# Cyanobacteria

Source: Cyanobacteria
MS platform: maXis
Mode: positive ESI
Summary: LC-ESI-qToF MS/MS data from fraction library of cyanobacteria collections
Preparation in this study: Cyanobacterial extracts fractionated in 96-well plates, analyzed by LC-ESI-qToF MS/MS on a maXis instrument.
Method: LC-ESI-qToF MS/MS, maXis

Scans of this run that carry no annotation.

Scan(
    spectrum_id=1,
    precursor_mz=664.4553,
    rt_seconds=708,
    peaks={108.1102: 15, 159.0030: 22, 181.0968: 16, 210.1813: 16, 213.1815: 17, 223.1863: 16, 227.0061: 25, 266.0413: 15, 267.2927: 16, 288.2351: 15, 327.1572: 15, 333.3028: 18, 335.2862: 15, 359.3994: 15, 373.3091: 17, 380.3061: 16, 389.2983: 16, 433.3623: 15, 433.4493: 15, 438.3501: 27, 439.3079: 21, 482.4208: 18, 485.9247: 18, 495.3201: 16, 495.3939: 31, 495.5549: 18, 525.4299: 15, 525.4868: 15, 582.8353: 18, 584.6869: 17, 595.5242: 15, 607.5538: 22, 614.5485: 16, 661.6638: 26, 662.6097: 100, 662.7086: 16}
)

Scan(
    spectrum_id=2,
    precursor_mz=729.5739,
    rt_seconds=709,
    peaks={119.0844: 9, 226.9527: 4, 261.1613: 4, 275.1761: 4, 291.1371: 4, 415.3284: 19, 416.3332: 12, 417.2740: 5, 431.3267: 9, 432.3237: 4, 487.3483: 7, 488.3523: 9, 529.3961: 6, 543.4117: 7, 586.4565: 4, 627.4709: 5, 662.4379: 6, 664.4559: 13, 681.4788: 6, 685.4374: 25, 685.5038: 5, 686.4354: 24, 687.4458: 7, 711.2213: 5, 711.4684: 9, 711.7250: 5, 725.4906: 5, 725.5320: 4, 726.1529: 8, 726.5446: 5, 726.8112: 4, 727.1546: 4, 727.3698: 5, 727.4619: 50, 728.0042: 13, 729.5740: 100}
)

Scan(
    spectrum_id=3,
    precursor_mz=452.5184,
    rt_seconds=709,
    peaks={127.1499: 6, 132.9944: 5, 147.0691: 5, 169.1896: 4, 199.0944: 4, 209.0734: 6, 228.2784: 4, 229.0308: 7, 242.2894: 5, 246.0742: 4, 251.0759: 5, 253.2598: 5, 275.1662: 5, 281.0108: 5, 283.0731: 4, 317.1197: 5, 326.3548: 6, 345.2227: 5, 368.0988: 4, 380.1709: 4, 385.1933: 6, 385.2714: 5, 394.2298: 5, 407.0006: 4, 409.3247: 5, 433.3104: 5, 449.1986: 4, 449.2387: 4, 449.4285: 4, 452.5197: 100}
)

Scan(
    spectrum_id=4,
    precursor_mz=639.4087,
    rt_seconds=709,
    peaks={122.0946: 9, 147.0860: 7, 162.9395: 6, 171.0612: 5, 173.1212: 6, 187.0578: 6, 209.0360: 6, 231.0926: 7, 238.2235: 7, 261.1370: 6, 279.2320: 6, 283.2673: 8, 322.3118: 6, 379.1912: 9, 393.1656: 6, 404.9034: 6, 410.2634: 5, 490.2114: 6, 497.2650: 7, 535.4144: 6, 536.3730: 7, 554.4343: 5, 555.2606: 8, 557.4892: 5, 569.3156: 27, 570.3202: 7, 576.5140: 6, 577.4567: 7, 620.4207: 5, 636.4173: 31, 636.5040: 7, 636.8932: 6, 637.4228: 31, 637.4964: 12, 637.6719: 7, 639.4077: 100}
)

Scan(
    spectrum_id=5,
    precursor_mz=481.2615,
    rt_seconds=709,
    peaks={127.1499: 5, 210.0472: 4, 212.2132: 6, 226.9483: 4, 228.2364: 7, 256.2650: 5, 267.2380: 5, 268.9651: 5, 276.1146: 5, 299.1091: 5, 303.3024: 5, 306.1756: 4, 360.1766: 4, 407.2054: 8, 440.8959: 4, 441.2956: 8, 442.3057: 14, 443.3859: 5, 444.7490: 6, 450.2474: 6, 465.2612: 5, 465.4759: 5, 478.2988: 7, 478.5053: 4, 478.5430: 4, 479.2463: 8, 481.2599: 100}
)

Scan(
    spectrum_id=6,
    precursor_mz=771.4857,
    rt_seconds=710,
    peaks={108.0825: 16, 125.1381: 7, 158.9632: 13, 226.9494: 40, 265.1741: 9, 273.1363: 7, 283.2639: 7, 362.9290: 19, 418.2434: 9, 430.9148: 20, 447.3003: 9, 459.3089: 7, 498.8980: 23, 513.2759: 7, 531.3925: 7, 566.8923: 14, 578.3862: 7, 579.3630: 7, 592.9026: 7, 634.8704: 7, 635.6130: 7, 636.4283: 12, 637.4142: 15, 665.4491: 7, 673.4256: 7, 727.5446: 8, 745.8079: 8, 747.9945: 8, 751.2313: 8, 756.7017: 8, 758.9809: 9, 767.5253: 7, 768.1983: 8, 769.4838: 11, 769.7085: 8, 771.4874: 100}
)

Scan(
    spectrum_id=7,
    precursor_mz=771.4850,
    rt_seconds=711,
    peaks={159.0021: 53, 161.1664: 23, 165.0456: 16, 172.1475: 18, 212.1651: 17, 224.1621: 18, 227.0049: 100, 284.9552: 18, 363.0143: 51, 394.9008: 25, 411.3373: 24, 431.0150: 94, 439.3748: 17, 471.7442: 22, 497.4177: 29, 499.0197: 57, 504.0285: 18, 568.0459: 16, 596.5825: 18, 634.6905: 19, 636.5759: 25, 637.5669: 22, 638.5602: 26, 699.6686: 16, 701.5688: 21, 709.5171: 19, 727.3524: 21, 733.9218: 18, 737.1579: 20, 737.9283: 16, 750.3353: 19, 750.6865: 17, 758.9200: 17, 767.6719: 16, 767.7355: 17, 769.7967: 23}
)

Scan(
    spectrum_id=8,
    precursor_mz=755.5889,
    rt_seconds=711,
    peaks={129.1337: 20, 199.1474: 24, 227.0008: 22, 243.9951: 20, 245.1750: 21, 247.1967: 36, 275.2419: 35, 303.2723: 27, 317.2837: 21, 331.3150: 100, 393.4392: 43, 441.4464: 58, 442.4539: 23, 489.4379: 22, 491.4260: 20, 513.4819: 27, 514.4951: 28, 527.5080: 24, 541.5328: 21, 583.5826: 24, 675.3691: 21, 681.6862: 24, 685.6169: 28, 691.6048: 24, 693.6949: 28, 700.6324: 22, 721.8015: 22, 726.4347: 22, 736.6460: 21, 736.9202: 25, 737.7660: 31, 738.7808: 29, 739.7896: 22, 753.6740: 41, 753.7510: 24, 753.9656: 24}
)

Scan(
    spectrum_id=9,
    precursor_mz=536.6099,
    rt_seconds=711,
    peaks={130.0198: 47, 136.1433: 39, 156.1820: 32, 166.1662: 41, 170.0179: 35, 217.1431: 35, 227.0057: 29, 257.1104: 29, 261.2827: 39, 262.3101: 54, 266.0251: 38, 271.8769: 35, 273.2867: 37, 281.1677: 28, 301.2149: 29, 368.2168: 29, 433.4300: 29, 440.2695: 28, 451.5464: 39, 451.8933: 29, 459.0826: 31, 469.4471: 30, 492.6774: 31, 533.3743: 29, 533.4421: 32, 533.5076: 29, 533.6667: 57, 534.5702: 42, 534.6234: 100, 534.9292: 34, 534.9661: 47}
)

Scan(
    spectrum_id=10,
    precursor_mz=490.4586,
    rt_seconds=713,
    peaks={202.1940: 41, 217.1845: 49, 222.0848: 41, 243.1942: 40, 251.2760: 35, 284.1149: 37, 286.0577: 42, 290.9368: 44, 310.3748: 35, 319.2843: 25, 353.0687: 45, 365.3357: 38, 391.0508: 37, 395.9119: 46, 401.0620: 43, 421.3987: 35, 448.4979: 38, 458.6519: 39, 487.5603: 75, 488.3692: 37, 488.5144: 46, 488.5649: 100, 488.7115: 42}
)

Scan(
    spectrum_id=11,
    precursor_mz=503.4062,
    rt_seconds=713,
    peaks={122.1523: 23, 133.1665: 28, 135.1194: 28, 266.1006: 25, 283.2465: 24, 297.3383: 32, 319.2857: 40, 321.0173: 23, 331.3204: 25, 333.2628: 23, 337.3235: 30, 345.2376: 25, 357.3900: 24, 385.3596: 25, 389.0401: 40, 416.3222: 26, 430.6580: 29, 433.4407: 25, 433.4698: 30, 434.4935: 25, 435.4781: 35, 437.1164: 24, 437.4472: 100, 442.6695: 31, 458.5031: 26, 459.1551: 32, 459.4409: 33, 468.5186: 30, 482.5050: 25, 484.6764: 62, 485.5770: 32, 495.3892: 26, 500.2394: 23, 500.7637: 61, 501.5457: 77, 501.7620: 33}
)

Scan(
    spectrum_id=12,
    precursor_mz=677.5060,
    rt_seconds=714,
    peaks={150.1325: 31, 193.1790: 31, 200.2230: 30, 201.2270: 36, 266.0890: 48, 269.3072: 31, 287.3001: 30, 337.1992: 30, 379.3727: 33, 396.3992: 37, 400.4324: 30, 407.4323: 31, 417.4755: 41, 435.4943: 64, 439.0081: 30, 495.4967: 36, 525.6437: 32, 533.6152: 29, 556.7667: 29, 590.7622: 35, 591.7653: 51, 608.8160: 46, 615.1878: 30, 617.6442: 30, 636.7300: 75, 659.8264: 53, 673.8074: 36, 673.9262: 43, 674.2953: 33, 674.6950: 38, 674.7666: 69, 674.8320: 74, 675.0250: 100, 675.2668: 58, 675.5226: 79, 675.8276: 52}
)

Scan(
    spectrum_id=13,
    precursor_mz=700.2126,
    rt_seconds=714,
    peaks={159.0414: 17, 219.0308: 10, 227.0618: 100, 363.1018: 24, 396.4547: 10, 431.1192: 61, 476.1027: 12, 490.4302: 11, 499.1351: 21, 505.5653: 15, 564.7842: 12, 567.1688: 46, 613.4263: 11, 619.6939: 11, 636.7320: 16, 637.7253: 12, 649.4854: 11, 663.7736: 11, 668.5023: 10, 680.9271: 12, 684.8226: 11, 685.7711: 11, 685.9274: 11, 686.7723: 12, 693.7914: 12, 696.9801: 11, 697.7808: 16, 697.8990: 15}
)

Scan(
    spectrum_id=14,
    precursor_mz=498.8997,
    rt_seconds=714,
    peaks={95.1017: 12, 130.0492: 11, 143.1445: 11, 159.0400: 31, 160.0504: 11, 169.2028: 14, 175.1028: 19, 175.1542: 13, 184.9825: 11, 227.0618: 100, 228.0729: 12, 294.3594: 10, 295.0851: 11, 343.3538: 12, 363.1015: 27, 364.1050: 12, 389.0418: 11, 398.9996: 10, 417.3423: 10, 428.4898: 10, 431.1260: 19, 455.5251: 19, 456.5423: 10, 468.5445: 12, 482.6597: 21, 495.8081: 51, 496.4883: 12, 496.5906: 14, 496.8106: 21}
)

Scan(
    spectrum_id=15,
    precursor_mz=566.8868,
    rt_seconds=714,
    peaks={105.1215: 18, 142.1388: 17, 159.0409: 57, 160.0428: 17, 208.0328: 18, 209.2290: 16, 222.1916: 14, 227.0603: 89, 266.0846: 22, 295.0865: 17, 296.0867: 16, 363.1009: 66, 383.9424: 16, 390.2836: 14, 428.0696: 16, 428.1231: 15, 431.1258: 100, 451.1959: 14, 451.5131: 15, 522.8065: 17, 524.5110: 24, 529.7410: 15, 547.6400: 15, 548.7666: 16, 563.8680: 24, 564.6258: 24, 564.7612: 16, 564.8588: 14, 566.8873: 44}
)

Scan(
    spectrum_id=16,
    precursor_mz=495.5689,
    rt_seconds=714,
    peaks={106.9747: 15, 133.1665: 11, 161.2084: 13, 171.1438: 12, 181.1885: 14, 227.0612: 100, 251.0110: 10, 301.2265: 11, 363.1033: 10, 381.7907: 11, 395.3536: 11, 395.4090: 13, 407.3657: 13, 431.1160: 13, 435.4241: 12, 455.0224: 14, 455.5318: 30, 463.4992: 13, 481.6606: 33, 491.6978: 22, 492.7024: 25, 493.4577: 17, 493.5661: 18, 493.7467: 16}
)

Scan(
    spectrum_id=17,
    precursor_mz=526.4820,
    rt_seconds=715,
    peaks={184.9806: 9, 187.2028: 10, 216.1038: 10, 241.2431: 10, 272.1744: 9, 288.2990: 9, 382.9856: 10, 461.2722: 10, 480.7465: 9, 482.6661: 9, 483.4840: 9, 512.6119: 9, 522.8619: 14, 523.6155: 9, 523.7270: 16, 523.8607: 100, 524.7163: 30, 524.7452: 29, 524.8510: 45}
)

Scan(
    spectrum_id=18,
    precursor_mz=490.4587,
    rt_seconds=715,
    peaks={159.1978: 69, 217.0311: 100, 227.0638: 47, 261.2769: 61, 300.8410: 81, 313.3611: 65, 340.3227: 77, 367.7973: 84, 381.4133: 73, 404.2042: 73, 419.4176: 73, 423.4840: 65, 424.4760: 71, 449.5175: 56, 465.3515: 79, 473.5033: 69, 474.0623: 56, 487.4229: 58, 487.5009: 71, 487.5400: 69, 487.6526: 52, 488.0164: 84, 488.4078: 74, 488.5029: 60, 488.5742: 44}
)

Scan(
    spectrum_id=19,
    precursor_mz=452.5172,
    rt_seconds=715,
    peaks={107.0608: 68, 113.1536: 58, 213.1756: 65, 231.0444: 73, 239.2775: 83, 285.0934: 65, 289.3376: 77, 386.0763: 65, 413.4680: 100, 423.0744: 93, 435.4643: 67, 450.4512: 68}
)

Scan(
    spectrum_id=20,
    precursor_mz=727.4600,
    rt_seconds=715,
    peaks={82.9481: 27, 194.2211: 23, 237.2279: 24, 250.2807: 34, 281.9860: 23, 291.3486: 22, 320.3383: 23, 371.4063: 42, 424.4883: 23, 435.4311: 31, 474.5262: 25, 491.0644: 26, 500.5726: 26, 525.5791: 22, 535.5984: 40, 557.6826: 22, 585.7356: 27, 589.7952: 25, 593.1158: 34, 606.6852: 23, 623.3221: 26, 627.7849: 53, 628.8013: 33, 629.7830: 27, 657.7005: 25, 664.7876: 24, 685.7711: 100, 686.7801: 93, 687.7741: 40, 688.7802: 32, 709.8188: 24, 711.0605: 23, 711.3206: 24, 711.5741: 25, 724.8440: 30, 725.9349: 29}
)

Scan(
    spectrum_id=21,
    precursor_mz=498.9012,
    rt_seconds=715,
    peaks={91.0244: 8, 106.1216: 7, 122.1630: 8, 152.1909: 8, 159.0426: 17, 161.2110: 10, 161.8841: 9, 183.2229: 7, 227.0641: 100, 266.0855: 7, 295.0971: 7, 317.9306: 7, 352.1687: 7, 363.1112: 25, 364.1147: 18, 387.3497: 7, 431.4854: 7, 441.4544: 7, 442.6656: 9, 455.5339: 15, 457.5483: 8, 459.1802: 9, 469.5307: 9, 481.6809: 7, 495.4857: 9, 495.8144: 51, 496.6607: 7, 496.8150: 28}
)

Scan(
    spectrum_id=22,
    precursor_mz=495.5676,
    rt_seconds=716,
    peaks={107.1391: 15, 137.1237: 11, 149.0952: 11, 174.1651: 10, 184.9814: 10, 196.1151: 10, 227.0645: 100, 228.0691: 11, 269.2691: 12, 275.2407: 13, 283.3181: 12, 293.1256: 12, 295.0852: 11, 349.3686: 10, 363.1058: 24, 367.3584: 12, 425.1366: 10, 429.3927: 20, 431.1266: 17, 437.4440: 10, 447.4482: 12, 448.4448: 11, 454.0239: 10, 455.5250: 10, 464.7633: 15, 481.6593: 12, 492.5345: 10, 492.6935: 10, 492.7731: 10, 493.4052: 11, 493.5536: 17, 493.7086: 11, 493.7591: 10}
)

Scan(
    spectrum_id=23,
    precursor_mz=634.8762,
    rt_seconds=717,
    peaks={122.1578: 32, 131.1516: 30, 152.1901: 21, 159.0455: 83, 169.0415: 23, 177.2200: 21, 198.0737: 22, 227.0690: 83, 303.2213: 26, 303.3357: 25, 311.3837: 20, 322.8552: 27, 351.3997: 21, 363.1149: 83, 364.1163: 26, 365.1243: 29, 373.4582: 21, 387.9498: 21, 395.3881: 26, 425.4123: 23, 431.1337: 100, 482.5619: 25, 526.7266: 29, 553.5912: 25, 556.3075: 20, 565.7759: 22, 569.6051: 54, 569.6559: 21, 570.6055: 25, 632.8463: 25}
)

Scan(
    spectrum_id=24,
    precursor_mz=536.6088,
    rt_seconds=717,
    peaks={172.2048: 60, 198.0764: 58, 227.0684: 57, 259.2084: 61, 266.0991: 81, 271.2652: 61, 310.3798: 53, 318.9573: 51, 327.3635: 51, 402.1502: 51, 467.4806: 56, 468.4969: 57, 472.1191: 77, 494.7693: 49, 508.8000: 96, 533.5581: 53, 534.6108: 71, 534.6937: 100, 534.7692: 96}
)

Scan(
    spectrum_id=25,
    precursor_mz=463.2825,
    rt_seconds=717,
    peaks={149.0920: 49, 157.0667: 46, 159.0414: 60, 181.0059: 60, 189.1383: 47, 226.8990: 59, 227.0626: 100, 244.0678: 65, 257.0878: 54, 287.2924: 46, 293.3232: 50, 301.2969: 49, 325.2311: 54, 326.2227: 49, 353.0249: 56, 393.4097: 90, 394.4150: 46, 415.1443: 51, 416.4311: 49, 423.2292: 60, 460.5166: 47, 461.0636: 59, 461.4062: 51, 461.5280: 86, 461.6794: 59}
)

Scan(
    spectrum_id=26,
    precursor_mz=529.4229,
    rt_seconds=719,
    peaks={159.0043: 18, 227.0067: 100, 305.2294: 18, 363.0211: 20, 431.0102: 23, 526.4184: 32, 526.6722: 33, 527.4055: 24, 527.5364: 77, 527.6792: 26}
)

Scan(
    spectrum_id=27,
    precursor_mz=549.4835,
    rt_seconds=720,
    peaks={95.1078: 13, 123.1476: 14, 125.1682: 13, 155.1096: 18, 159.0010: 13, 169.1240: 13, 184.1575: 12, 186.1347: 15, 199.0467: 15, 199.1338: 13, 218.1302: 16, 230.1717: 14, 235.2545: 23, 253.2749: 17, 255.2900: 37, 292.7365: 12, 334.2438: 14, 345.2205: 15, 442.5204: 15, 481.3765: 75, 492.6650: 16, 502.5918: 16, 505.5547: 14, 507.5657: 37, 508.5627: 14, 508.6688: 100, 510.6607: 12, 513.5976: 13, 518.9706: 12, 546.6414: 15, 547.3722: 19, 547.4558: 17, 547.5974: 72}
)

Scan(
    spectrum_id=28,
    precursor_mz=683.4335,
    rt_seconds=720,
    peaks={137.0975: 37, 172.1453: 40, 173.1184: 68, 174.1254: 63, 174.1700: 36, 215.1916: 47, 227.0028: 34, 253.2921: 36, 268.0740: 52, 303.2955: 32, 389.3048: 33, 444.3605: 54, 520.1684: 33, 527.9512: 40, 530.5586: 34, 551.6509: 32, 561.5029: 33, 584.9919: 33, 587.5319: 43, 613.4720: 100, 613.5079: 59, 619.6486: 40, 633.5943: 34, 642.3120: 40, 647.4729: 35, 679.6243: 42, 680.6151: 64, 680.7107: 48, 681.7007: 40, 681.7692: 68}
)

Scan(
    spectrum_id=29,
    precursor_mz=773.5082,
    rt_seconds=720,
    peaks={108.1118: 10, 148.9740: 10, 159.0050: 14, 216.1445: 9, 227.0071: 38, 267.1817: 10, 271.1465: 16, 295.0124: 9, 310.2786: 9, 324.3578: 10, 361.3406: 10, 363.0194: 22, 433.3979: 10, 470.0507: 9, 483.4248: 9, 499.0169: 12, 521.4131: 10, 529.5387: 13, 567.0165: 9, 606.0628: 10, 635.0222: 27, 636.5668: 13, 646.4249: 9, 649.3229: 10, 664.6541: 9, 703.0349: 10, 705.6166: 11, 709.6354: 10, 711.1392: 12, 722.9160: 10, 737.4058: 10, 738.4114: 11, 769.6187: 10, 770.7306: 12, 771.6707: 100, 771.8450: 11}
)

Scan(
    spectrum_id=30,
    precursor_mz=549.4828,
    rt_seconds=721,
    peaks={127.0937: 10, 142.1260: 11, 170.1752: 9, 185.2128: 12, 186.1731: 21, 188.1503: 10, 293.3337: 10, 303.2525: 10, 375.3754: 10, 417.4372: 11, 465.4651: 10, 481.4968: 61, 482.4937: 23, 501.7020: 11, 507.6845: 26, 508.6753: 13, 508.7857: 100, 509.7894: 15, 530.7656: 11, 546.6753: 18, 546.7562: 11, 547.6949: 42, 547.7302: 47}
)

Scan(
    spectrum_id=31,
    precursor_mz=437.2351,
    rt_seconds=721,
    peaks={184.9785: 38, 185.2399: 36, 185.9749: 39, 222.0774: 36, 301.0690: 39, 303.3288: 38, 315.3163: 50, 321.0164: 37, 362.0846: 54, 434.4471: 38, 434.4892: 100, 435.4096: 42, 435.4371: 55, 435.4968: 32, 435.6682: 29}
)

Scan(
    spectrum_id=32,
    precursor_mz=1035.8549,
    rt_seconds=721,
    peaks={97.0700: 6, 135.0745: 8, 159.0424: 8, 165.0056: 8, 174.1638: 6, 176.0578: 6, 227.0626: 14, 227.2273: 6, 295.0717: 6, 310.8499: 6, 353.3384: 6, 364.0950: 7, 431.1180: 12, 441.3858: 6, 455.4993: 6, 474.5241: 7, 479.6593: 8, 499.1369: 6, 529.1008: 6, 529.6735: 100, 530.6742: 31, 530.7792: 9, 530.8986: 6, 531.6749: 8, 531.7818: 10, 560.7062: 7, 562.5886: 6, 593.6745: 6, 793.4367: 7, 794.9739: 6, 832.8929: 7, 863.9016: 7, 914.0212: 7, 951.9686: 6, 977.2185: 6, 1034.0992: 6}
)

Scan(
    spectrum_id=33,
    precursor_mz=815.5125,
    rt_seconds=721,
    peaks={115.1311: 41, 150.1974: 82, 209.1383: 43, 215.2452: 41, 227.0582: 82, 231.2086: 45, 253.2187: 41, 266.0939: 56, 363.0986: 64, 423.3883: 44, 447.5342: 40, 463.4490: 45, 497.5771: 48, 544.2314: 42, 555.4846: 74, 557.4984: 42, 578.6614: 43, 583.5394: 44, 583.5803: 41, 611.7372: 62, 639.7465: 44, 680.1530: 49, 746.2933: 43, 747.8821: 43, 784.1334: 50, 794.1547: 41, 795.2482: 42, 799.6805: 57, 811.8549: 51, 812.5996: 44, 812.8469: 100, 812.9091: 59, 813.1105: 50, 813.3886: 43, 813.8514: 95, 813.9437: 63}
)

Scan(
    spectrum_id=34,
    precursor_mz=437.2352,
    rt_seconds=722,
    peaks={159.0368: 59, 165.0883: 46, 185.9756: 51, 197.2476: 49, 199.0887: 49, 223.1948: 44, 244.0600: 51, 249.8914: 63, 251.9347: 48, 252.9943: 100, 253.2414: 57, 254.0245: 66, 263.2928: 44, 266.0813: 68, 267.0987: 100, 273.1745: 49, 299.0141: 57, 301.3070: 54, 329.0836: 44, 335.2660: 48, 355.1406: 49, 356.3458: 50, 371.2136: 57, 371.3862: 54, 399.1915: 44, 405.4484: 50, 417.1033: 55, 422.4790: 49, 434.3413: 99, 434.3745: 44, 434.4871: 70, 435.4217: 54, 435.4939: 85}
)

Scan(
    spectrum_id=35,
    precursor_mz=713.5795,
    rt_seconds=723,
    peaks={120.0602: 24, 159.0390: 52, 164.9988: 21, 173.2122: 29, 175.2144: 22, 209.1361: 28, 215.2751: 23, 227.0573: 54, 235.7750: 27, 291.3258: 23, 369.4170: 24, 371.1292: 22, 388.4267: 27, 413.1164: 22, 434.3953: 23, 441.4062: 22, 496.5129: 29, 525.6391: 24, 533.0910: 25, 543.6620: 33, 544.6530: 30, 599.7710: 21, 609.6905: 21, 629.6841: 23, 635.1710: 23, 644.7453: 22, 650.7333: 29, 696.5191: 27, 700.5335: 62, 700.7814: 23, 701.0500: 33, 711.2968: 39, 711.5476: 25, 711.7623: 100, 711.8448: 32}
)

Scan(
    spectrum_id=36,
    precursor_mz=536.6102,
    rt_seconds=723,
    peaks={142.0770: 36, 147.1371: 81, 155.1420: 43, 223.1710: 37, 225.1449: 36, 227.0596: 61, 257.2519: 45, 266.0837: 59, 281.2316: 40, 282.1803: 38, 299.2036: 72, 300.2011: 57, 327.1076: 42, 328.1093: 65, 341.1749: 38, 345.1354: 71, 349.3458: 39, 415.2413: 37, 417.2226: 43, 420.8970: 39, 426.0710: 40, 432.3812: 47, 470.1493: 52, 471.5316: 52, 481.4827: 48, 503.3523: 65, 504.3442: 73, 505.3380: 60, 519.3853: 74, 533.6722: 40, 534.5859: 38, 534.7494: 100}
)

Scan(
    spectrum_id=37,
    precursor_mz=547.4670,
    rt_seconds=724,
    peaks={123.1418: 35, 186.1873: 26, 195.1590: 25, 198.0144: 25, 233.0900: 31, 244.2096: 22, 275.2387: 27, 278.0830: 24, 301.3603: 22, 319.3815: 33, 377.3254: 23, 390.3453: 28, 391.4276: 26, 402.3136: 23, 431.1174: 25, 441.5100: 26, 477.3182: 23, 481.4911: 86, 482.4982: 54, 508.7908: 24, 527.7730: 26, 529.6295: 25, 538.4022: 23, 540.5800: 23, 541.3764: 27, 544.6886: 26, 544.7922: 29, 545.3887: 25, 545.6028: 56, 545.7042: 100, 545.8099: 29}
)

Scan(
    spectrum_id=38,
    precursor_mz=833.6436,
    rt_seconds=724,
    peaks={143.0117: 16, 159.0365: 17, 175.1931: 16, 183.1574: 22, 188.1728: 17, 218.2648: 16, 227.0612: 100, 230.2600: 18, 259.2678: 16, 295.0883: 16, 389.4373: 18, 395.4038: 16, 410.5004: 16, 419.4951: 19, 431.1193: 26, 447.3926: 17, 499.1523: 27, 545.6712: 21, 555.6006: 16, 567.1584: 18, 581.7173: 28, 631.7379: 19, 635.1926: 18, 657.2330: 20, 665.7649: 19, 670.0898: 16, 703.1985: 34, 735.8152: 16, 788.8984: 33, 799.8562: 17, 809.9262: 16, 814.1695: 18, 819.2841: 17, 831.0023: 24, 831.8589: 27, 831.9913: 24}
)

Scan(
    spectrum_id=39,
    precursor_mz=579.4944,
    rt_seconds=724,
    peaks={188.2274: 45, 197.2112: 36, 214.1871: 33, 217.2571: 37, 227.0563: 36, 233.2663: 35, 237.3009: 33, 243.2400: 51, 252.9948: 45, 258.2815: 32, 288.2563: 34, 291.3265: 47, 292.3468: 37, 298.3353: 39, 437.4467: 38, 453.4554: 38, 482.7528: 36, 494.8118: 39, 534.8098: 33, 547.7267: 34, 561.7499: 74, 562.7534: 59, 562.8692: 36, 564.9066: 33, 567.1706: 41, 575.7474: 40, 576.7453: 100, 577.6591: 96, 577.7516: 51, 577.9406: 33}
)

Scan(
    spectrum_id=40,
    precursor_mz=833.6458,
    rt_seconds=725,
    peaks={146.1454: 18, 227.0662: 100, 231.2097: 18, 244.0668: 18, 327.3082: 19, 329.3318: 20, 342.0424: 22, 355.2450: 22, 363.1156: 34, 379.7616: 18, 391.2528: 20, 431.1329: 33, 479.5744: 23, 479.8917: 19, 483.5532: 21, 490.5475: 20, 523.7725: 18, 559.6110: 21, 567.1757: 25, 581.7342: 86, 582.7322: 33, 617.6870: 19, 628.7209: 18, 651.4958: 18, 676.1194: 20, 703.2122: 26, 705.8093: 23, 711.5540: 19, 753.3642: 21, 762.8797: 18, 779.2588: 18, 806.3539: 22, 831.3271: 17, 832.0098: 20, 833.6552: 26}
)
